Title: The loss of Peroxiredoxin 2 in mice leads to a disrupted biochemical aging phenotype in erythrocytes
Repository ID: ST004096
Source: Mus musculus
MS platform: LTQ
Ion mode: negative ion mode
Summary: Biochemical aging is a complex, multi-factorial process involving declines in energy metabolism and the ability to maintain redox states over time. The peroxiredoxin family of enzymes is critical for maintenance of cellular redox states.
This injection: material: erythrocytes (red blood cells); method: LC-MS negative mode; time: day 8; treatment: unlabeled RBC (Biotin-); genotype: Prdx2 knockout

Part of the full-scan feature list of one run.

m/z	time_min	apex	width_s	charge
515.5	5.37	5.5e3	3	-
426.3	5.37	5.5e3	4	-
827.3	5.37	4.2e3	10	-
772.0	5.37	3.6e3	3	-
602.1	5.37	3.4e3	4	-
420.3	5.37	3.3e3	3	-
408.2	5.37	2.5e3	2	-
565.3	5.37	2.4e3	4	-
437.3	5.38	9.0e3	2	-
456.2	5.38	7.3e3	2	-
871.5	5.38	5.9e3	4	-
274.7	5.38	4.7e3	2	-
136.2	5.38	3.9e3	14	-
908.5	5.38	3.3e3	3	-
774.7	5.38	2.9e3	4	-
765.3	5.38	2.6e3	6	-
936.4	5.38	1.9e3	4	-
386.2	5.38	1.1e4	4	-
388.8	5.38	7.0e3	5	-
656.5	5.38	6.4e3	2	-
532.3	5.38	6.1e3	3	-
335.3	5.38	4.5e3	6	-
524.2	5.38	3.5e3	5	-
425.3	5.39	1.3e4	7	-
409.2	5.39	7.7e3	3	-
792.2	5.39	7.4e3	3	-
363.2	5.39	6.1e3	8	-
411.1	5.39	5.7e3	3	-
644.6	5.39	3.2e3	3	-
428.2	5.39	2.8e3	4	-
354.0	5.40	1.0e4	5	-
520.3	5.40	8.8e3	4	-
662.3	5.40	8.0e3	3	-
453.4	5.40	5.3e3	4	-
650.7	5.40	4.2e3	3	-
800.5	5.40	2.6e3	7	-
429.3	5.40	8.4e3	1	-
542.0	5.40	5.6e3	3	-
724.3	5.40	5.0e3	4	-
474.4	5.40	4.4e3	3	-
